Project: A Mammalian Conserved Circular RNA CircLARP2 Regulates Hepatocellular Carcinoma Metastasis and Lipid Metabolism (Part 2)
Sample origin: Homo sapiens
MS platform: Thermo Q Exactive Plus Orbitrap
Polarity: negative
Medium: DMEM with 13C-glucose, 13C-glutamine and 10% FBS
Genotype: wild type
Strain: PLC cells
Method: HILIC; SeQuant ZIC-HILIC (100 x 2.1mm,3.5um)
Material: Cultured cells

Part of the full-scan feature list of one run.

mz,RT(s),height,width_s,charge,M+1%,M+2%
621.437,504,2.7e5,3,1,43,-
102.957,505,5.5e5,2,-,-,-
732.518,506,2.5e5,2,1,33,-
761.545,506,2.8e5,2,1,44,13
102.957,507,5.3e5,5,-,-,-
760.492,508,3.1e5,2,1,55,19
811.574,510,4.8e5,2,1,48,79
801.540,510,4.6e5,2,1,56,-
809.567,510,3.5e5,2,1,77,-
808.564,510,2.7e5,2,-,-,-
869.527,510,2.4e5,2,1,47,-
798.531,510,2.3e5,2,1,42,-
879.560,510,2.2e5,2,1,44,58
807.560,510,1.9e5,2,-,-,-
877.553,510,1.9e5,2,1,65,-
118.030,510,3.5e5,10,1,9,-
120.066,510,1.9e5,28,-,-,-
134.047,510,1.7e5,40,-,-,-
148.061,511,6.9e5,29,1,7,-
895.544,511,2.5e5,2,1,46,17
827.556,511,5.8e5,2,1,53,16
824.546,511,2.8e5,2,1,61,47
736.545,511,2.0e5,3,-,-,-
743.569,512,3.6e5,3,1,73,105
737.548,512,3.4e5,2,1,60,78
732.532,512,1.8e5,3,-,-,-
731.528,512,1.7e5,3,-,-,-
735.542,512,3.9e5,3,-,-,-
733.535,512,3.5e5,2,1,63,-
747.582,512,3.2e5,3,1,38,55
741.562,512,2.9e5,3,1,76,-
746.579,512,2.2e5,2,-,-,-
761.557,513,7.9e5,2,1,51,89
751.524,513,6.2e5,2,1,47,22
759.551,513,6.2e5,2,-,-,-
760.554,513,5.0e5,2,-,-,-
765.571,513,4.0e5,2,1,52,59
758.547,513,4.0e5,2,-,-,-
757.544,513,3.5e5,2,-,-,-
771.591,513,3.4e5,2,1,59,98
748.514,513,2.8e5,2,1,45,27
756.541,513,2.3e5,2,-,-,-
775.604,513,2.2e5,2,1,38,57
829.544,513,2.2e5,2,1,52,98
769.584,513,3.0e5,2,1,72,-
768.581,513,2.0e5,2,-,-,-
819.512,513,1.9e5,2,1,54,23
777.539,514,8.9e5,6,1,46,18
774.529,514,4.2e5,7,1,52,32
787.573,514,4.1e5,6,1,72,106
463.285,514,3.9e5,2,1,33,5
791.586,514,3.0e5,3,1,46,47
784.563,514,2.1e5,3,-,-,-
121.029,514,1.9e5,3,-,-,-
786.569,514,2.7e5,6,-,-,-
785.566,514,2.7e5,6,-,-,-
845.527,514,2.2e5,5,1,49,24
729.568,515,5.4e5,2,1,45,103
727.562,515,3.7e5,2,1,54,-
733.582,515,3.6e5,2,1,33,33
787.522,515,6.1e5,2,1,46,15
855.509,515,2.1e5,2,1,51,17
725.555,515,2.0e5,2,1,58,-
757.590,517,8.6e5,3,1,39,67
813.538,517,7.1e5,3,1,47,15
736.493,517,4.8e5,3,1,47,17
739.503,517,2.2e5,3,1,40,21
881.526,517,2.1e5,3,1,42,-
823.571,517,1.8e5,3,1,47,106
755.584,517,7.0e5,3,1,51,-
753.577,517,4.8e5,3,1,53,-
751.571,517,2.2e5,3,1,51,-
761.604,517,2.1e5,3,1,28,9
803.555,519,7.4e5,3,1,46,-
800.545,519,4.2e5,4,1,46,28
813.588,519,1.7e5,3,1,69,107
871.543,519,2.6e5,6,1,44,-
118.030,520,2.4e5,4,-,-,-
192.929,520,1.7e5,8,-,-,-
686.477,521,2.1e5,3,1,50,17
762.508,522,4.3e5,3,1,55,18
384.935,523,8.7e5,7,1,7,3
198.931,523,5.0e5,7,-,-,-
402.894,523,1.8e5,7,1,13,-
452.923,523,6.3e5,4,1,10,3
520.910,523,3.3e5,5,1,13,-
334.906,523,1.9e5,5,1,12,-
226.963,523,1.9e5,8,-,-,-
588.898,523,1.9e5,4,1,15,-
238.931,523,1.8e5,7,-,-,-
118.030,523,2.6e5,5,-,-,-
121.029,523,2.3e5,20,-,-,-
596.490,523,2.2e5,2,1,38,-
815.555,524,1.7e5,2,1,52,22
829.571,525,2.3e5,5,-,-,-
712.492,525,1.9e5,3,1,57,22
369.356,525,8.6e5,2,1,28,-
371.362,525,6.5e5,2,1,20,17
433.330,525,2.6e5,2,1,30,24
343.340,526,1.7e5,2,1,26,-
